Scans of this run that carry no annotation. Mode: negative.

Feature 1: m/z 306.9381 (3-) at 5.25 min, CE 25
* (486.2617 4)
* (278.9432 15)
* (260.9346 16)
* (238.9313 9)
* (238.8739 16)
* (214.9267 5)
* (197.7566 3)
* (176.9596 12)
* (174.9558 22)
* (170.9440 12)
* (112.9849 15)
* (107.6169 3)
* (102.9560 100)

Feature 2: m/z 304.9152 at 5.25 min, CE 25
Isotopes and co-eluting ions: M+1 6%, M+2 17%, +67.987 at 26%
* (304.9145 4)
* (174.9558 100)
* (146.9607 17)

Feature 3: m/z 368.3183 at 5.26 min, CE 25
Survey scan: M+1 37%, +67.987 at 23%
* (368.3181 67)
* (285.9739 9)
* (250.2989 9)
* (232.9165 28)
* (231.9349 11)
* (174.9560 49)
* (164.9270 100)
* (163.9505 11)

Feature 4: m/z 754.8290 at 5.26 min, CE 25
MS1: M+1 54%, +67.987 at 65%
* (491.6535 35)
* (414.8897 77)
* (346.8992 34)
* (278.9148 100)
* (207.9479 32)
* (174.9559 35)
* (112.9848 66)
* (102.9556 44)

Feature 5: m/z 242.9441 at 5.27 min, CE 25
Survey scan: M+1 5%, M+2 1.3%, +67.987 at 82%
* (174.9559 100)
* (146.9608 26)

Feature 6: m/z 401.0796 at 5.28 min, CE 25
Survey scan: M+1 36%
* (357.0897 40)
* (332.8666 12)
* (331.1089 49)
* (313.0993 19)
* (264.9404 22)
* (264.8744 22)
* (248.9025 16)
* (196.8877 10)
* (180.9721 11)
* (174.9568 17)
* (112.9849 100)

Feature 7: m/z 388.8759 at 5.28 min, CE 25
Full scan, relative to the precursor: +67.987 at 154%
* (276.8990 15)
* (274.9191 12)
* (252.9097 22)
* (184.9503 21)
* (174.9558 100)
* (157.0068 12)
* (146.9610 16)
* (78.0618 10)

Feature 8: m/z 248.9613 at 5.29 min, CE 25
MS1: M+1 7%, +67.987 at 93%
* (180.9232 7)
* (180.9119 12)
* (112.9849 100)

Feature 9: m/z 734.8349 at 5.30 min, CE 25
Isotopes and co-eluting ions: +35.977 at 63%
* (630.1247 34)
* (599.2983 36)
* (550.1934 34)
* (464.8572 38)
* (326.9216 38)
* (310.9303 36)
* (301.9097 46)
* (242.9455 70)
* (160.0122 34)
* (155.9230 33)
* (120.8765 36)
* (112.9852 100)
* (102.9553 38)
* (88.0924 38)
* (75.9241 32)

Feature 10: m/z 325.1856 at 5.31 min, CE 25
* (325.1844 100)
* (256.8643 5)
* (210.9523 5)
* (189.0080 38)
* (188.9504 6)
* (174.9557 11)
* (146.9606 11)
* (144.9416 7)
* (126.9042 10)
* (104.9534 6)
* (93.1135 4)
* (82.8908 5)

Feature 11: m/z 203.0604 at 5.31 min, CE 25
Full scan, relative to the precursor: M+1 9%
* (203.0604 25)
* (161.0129 100)
* (158.9973 5)
* (156.9992 5)
* (118.9656 9)
* (114.9383 7)

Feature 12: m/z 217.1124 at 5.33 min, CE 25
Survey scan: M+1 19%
* (217.1123 18)
* (215.1525 14)
* (200.8808 8)
* (175.0650 100)
* (170.8833 11)
* (159.8598 18)
* (158.9761 7)
* (154.8982 8)
* (148.9566 26)
* (148.9484 28)
* (146.9602 34)
* (133.0172 15)
* (127.8703 13)
* (120.9621 8)
* (120.9535 11)
* (96.9687 7)
* (96.9592 9)

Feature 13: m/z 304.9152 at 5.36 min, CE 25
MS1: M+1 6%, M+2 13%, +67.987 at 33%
* (304.9149 4)
* (174.9558 100)
* (146.9607 16)

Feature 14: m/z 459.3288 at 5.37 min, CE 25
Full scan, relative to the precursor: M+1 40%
* (459.3293 100)
* (254.9233 9)
* (219.7026 4)
* (214.4753 11)
* (182.7148 4)
* (174.9559 10)
* (90.5810 4)

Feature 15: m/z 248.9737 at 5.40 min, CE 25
* (248.9739 79)
* (180.9726 3)
* (180.9235 7)
* (180.9119 13)
* (112.9849 100)

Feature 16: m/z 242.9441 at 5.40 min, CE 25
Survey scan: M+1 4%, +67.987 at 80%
* (174.9558 100)
* (146.9607 26)

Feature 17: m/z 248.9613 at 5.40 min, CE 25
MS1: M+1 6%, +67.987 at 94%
* (180.9235 8)
* (180.9120 12)
* (112.9849 100)

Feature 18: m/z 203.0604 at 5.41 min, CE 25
* (203.0603 22)
* (161.0129 100)
* (158.9976 5)
* (156.9991 8)
* (118.9656 10)
* (114.9378 9)

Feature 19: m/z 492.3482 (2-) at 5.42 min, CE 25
* (616.9893 6)
* (492.3475 100)
* (288.9361 36)
* (214.1981 14)
* (180.9722 8)
* (174.9571 8)
* (162.3058 7)
* (150.7134 6)
* (138.0717 6)
* (128.0313 6)
* (103.5956 6)
* (79.3717 7)

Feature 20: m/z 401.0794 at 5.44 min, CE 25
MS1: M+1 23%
* (357.0895 47)
* (332.9992 20)
* (331.1108 68)
* (313.0996 24)
* (307.0247 17)
* (264.9387 23)
* (264.8752 22)
* (248.9051 21)
* (213.7498 26)
* (180.9726 20)
* (123.0696 11)
* (112.9850 100)
* (78.9110 10)

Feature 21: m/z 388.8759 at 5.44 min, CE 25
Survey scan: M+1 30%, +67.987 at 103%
* (314.8509 13)
* (276.8949 12)
* (252.9091 17)
* (206.2147 10)
* (184.9502 15)
* (174.9560 100)
* (110.0690 10)

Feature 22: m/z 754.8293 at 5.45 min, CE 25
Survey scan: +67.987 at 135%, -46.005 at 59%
* (414.8947 100)
* (332.3298 34)
* (278.9152 93)
* (251.8275 30)
* (112.9850 53)

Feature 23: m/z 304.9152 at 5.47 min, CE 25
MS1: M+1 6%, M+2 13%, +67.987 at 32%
* (304.9136 3)
* (174.9559 100)
* (146.9607 17)

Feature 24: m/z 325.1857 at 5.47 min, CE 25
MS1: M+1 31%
* (325.1847 100)
* (279.8586 6)
* (189.0074 32)
* (188.9501 6)
* (174.9560 13)
* (146.9613 11)
* (126.9046 8)
* (104.9530 6)
* (81.9757 4)

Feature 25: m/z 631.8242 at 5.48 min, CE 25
* (534.0909 93)
* (304.9140 100)
* (115.9940 80)
* (95.8559 69)
* (77.0041 73)

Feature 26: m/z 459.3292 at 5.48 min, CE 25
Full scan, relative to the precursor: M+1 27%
* (459.3289 100)
* (424.8978 2)
* (393.4533 2)
* (254.9217 4)
* (174.9554 5)
* (112.9850 2)
* (102.9565 2)

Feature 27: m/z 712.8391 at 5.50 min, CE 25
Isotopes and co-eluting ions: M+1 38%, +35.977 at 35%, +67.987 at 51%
* (703.4462 8)
* (690.0655 7)
* (440.8918 8)
* (372.9029 13)
* (304.9150 100)
* (174.9559 19)
* (163.9295 7)
* (112.9848 23)
* (80.0105 6)

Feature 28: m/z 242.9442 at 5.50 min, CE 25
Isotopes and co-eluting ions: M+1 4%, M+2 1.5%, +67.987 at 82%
* (174.9558 100)
* (146.9607 27)

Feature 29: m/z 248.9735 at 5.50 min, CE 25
* (248.9739 85)
* (180.9731 3)
* (180.9230 7)
* (180.9118 12)
* (112.9849 100)

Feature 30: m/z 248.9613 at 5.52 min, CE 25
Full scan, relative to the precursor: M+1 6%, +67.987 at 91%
* (180.9723 3)
* (180.9228 8)
* (180.9118 12)
* (112.9849 100)

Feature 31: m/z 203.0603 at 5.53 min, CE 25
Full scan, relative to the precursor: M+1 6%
* (203.0605 22)
* (161.0129 100)
* (158.9975 5)
* (156.9995 7)
* (118.9654 9)
* (114.9377 7)

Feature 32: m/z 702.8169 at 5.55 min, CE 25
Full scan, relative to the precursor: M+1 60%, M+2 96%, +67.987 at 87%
* (677.5501 43)
* (563.7890 50)
* (304.9162 100)
* (294.8873 71)
* (216.1614 56)
* (216.1396 41)
* (160.9710 38)
* (113.0333 41)
* (112.9850 82)

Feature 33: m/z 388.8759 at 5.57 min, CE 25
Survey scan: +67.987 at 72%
* (276.8959 13)
* (252.9122 15)
* (184.9498 14)
* (174.9562 100)
* (133.8812 14)

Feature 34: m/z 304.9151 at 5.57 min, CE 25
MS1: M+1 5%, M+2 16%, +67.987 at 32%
* (304.9148 4)
* (174.9559 100)
* (146.9607 18)

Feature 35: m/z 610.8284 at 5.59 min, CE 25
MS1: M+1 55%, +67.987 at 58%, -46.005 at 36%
* (408.0483 27)
* (406.8681 100)
* (338.8765 54)
* (334.1258 28)
* (195.0760 29)
* (174.9565 55)
* (119.9838 27)
* (79.9958 29)

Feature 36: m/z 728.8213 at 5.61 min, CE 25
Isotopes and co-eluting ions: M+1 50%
* (388.8925 73)
* (304.9158 92)
* (223.9144 43)
* (214.9061 100)
* (174.9557 60)
* (112.9847 100)
* (88.9702 31)

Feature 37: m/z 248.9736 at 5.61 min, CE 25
* (248.9739 90)
* (180.9234 8)
* (180.9119 12)
* (112.9849 100)

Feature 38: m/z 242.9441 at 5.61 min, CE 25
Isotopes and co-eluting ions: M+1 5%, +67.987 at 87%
* (174.9558 100)
* (146.9607 26)

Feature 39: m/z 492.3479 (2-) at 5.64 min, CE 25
* (492.3459 94)
* (410.0746 16)
* (288.9374 100)
* (278.9162 21)
* (214.1898 26)
* (180.6382 14)
* (174.9556 47)
* (86.2121 13)

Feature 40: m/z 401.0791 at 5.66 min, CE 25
* (357.0896 29)
* (333.0015 13)
* (331.1106 38)
* (313.0986 19)
* (264.9381 20)
* (264.8772 19)
* (248.9052 10)
* (180.9732 22)
* (174.9560 15)
* (146.9986 8)
* (112.9849 100)

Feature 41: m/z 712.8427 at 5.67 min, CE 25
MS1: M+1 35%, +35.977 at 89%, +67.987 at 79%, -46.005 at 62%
* (600.6074 9)
* (508.8228 10)
* (440.8972 16)
* (440.8294 17)
* (438.9321 10)
* (372.9041 17)
* (304.9156 100)
* (174.9549 13)
* (166.2180 9)
* (112.9849 15)
* (89.8734 8)

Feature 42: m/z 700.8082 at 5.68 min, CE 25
* (304.9189 46)
* (112.9850 100)
* (80.6035 33)
* (78.2451 40)

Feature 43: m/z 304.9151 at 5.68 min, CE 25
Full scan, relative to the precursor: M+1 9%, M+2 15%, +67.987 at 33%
* (304.9152 4)
* (174.9559 100)
* (146.9607 17)

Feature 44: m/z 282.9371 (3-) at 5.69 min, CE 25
* (301.3957 11)
* (217.1030 11)
* (214.9869 12)
* (214.9486 27)
* (170.3967 8)
* (152.9782 24)
* (146.9819 15)
* (146.9610 100)
* (86.0048 8)

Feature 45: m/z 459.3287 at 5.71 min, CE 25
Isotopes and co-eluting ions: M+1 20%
* (459.3286 100)
* (254.9207 5)
* (181.0341 5)
* (176.1397 4)
* (174.9558 9)
* (137.9762 4)
* (119.0326 3)
* (107.0346 4)

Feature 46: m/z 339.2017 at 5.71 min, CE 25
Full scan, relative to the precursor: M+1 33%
* (339.2005 100)
* (288.9031 9)
* (220.8860 5)
* (203.9366 6)
* (158.9276 11)
* (134.9763 9)
* (114.9376 5)

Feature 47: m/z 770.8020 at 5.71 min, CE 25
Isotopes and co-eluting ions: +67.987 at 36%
* (466.1401 47)
* (351.0056 35)
* (304.9159 45)
* (129.9743 39)
* (112.9848 100)

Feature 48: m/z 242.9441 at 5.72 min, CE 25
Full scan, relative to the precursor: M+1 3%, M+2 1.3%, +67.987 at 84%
* (174.9558 100)
* (146.9607 25)

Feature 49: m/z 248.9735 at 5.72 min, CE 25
* (248.9738 85)
* (180.9723 4)
* (180.9232 7)
* (180.9119 11)
* (112.9849 100)

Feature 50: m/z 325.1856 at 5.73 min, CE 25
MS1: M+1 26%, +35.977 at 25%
* (325.1843 100)
* (279.8587 6)
* (189.0080 38)
* (178.9470 6)
* (174.9557 16)
* (146.9609 9)
* (144.9036 4)
* (126.9043 6)
* (104.9531 6)

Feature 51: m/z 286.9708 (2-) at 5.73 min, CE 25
* (357.3646 7)
* (218.9826 100)
* (218.9521 12)
* (213.7173 26)
* (199.3895 6)
* (174.9567 12)
* (172.9769 9)
* (156.8957 9)
* (154.0529 7)
* (112.9849 11)
* (112.7519 6)
* (108.0062 6)
* (87.9655 6)
* (84.9587 6)
* (82.5406 7)

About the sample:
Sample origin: Homo sapiens
Acquired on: ABI Sciex 6600 TripleTOF
Preparation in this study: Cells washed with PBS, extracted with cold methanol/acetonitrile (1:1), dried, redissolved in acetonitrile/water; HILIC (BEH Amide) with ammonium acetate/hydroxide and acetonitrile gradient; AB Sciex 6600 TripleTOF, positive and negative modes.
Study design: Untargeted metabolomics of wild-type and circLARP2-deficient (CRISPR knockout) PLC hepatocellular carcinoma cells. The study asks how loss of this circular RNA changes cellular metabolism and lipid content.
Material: Cultured cells
Genotype: circLARP2 knockout
Strain: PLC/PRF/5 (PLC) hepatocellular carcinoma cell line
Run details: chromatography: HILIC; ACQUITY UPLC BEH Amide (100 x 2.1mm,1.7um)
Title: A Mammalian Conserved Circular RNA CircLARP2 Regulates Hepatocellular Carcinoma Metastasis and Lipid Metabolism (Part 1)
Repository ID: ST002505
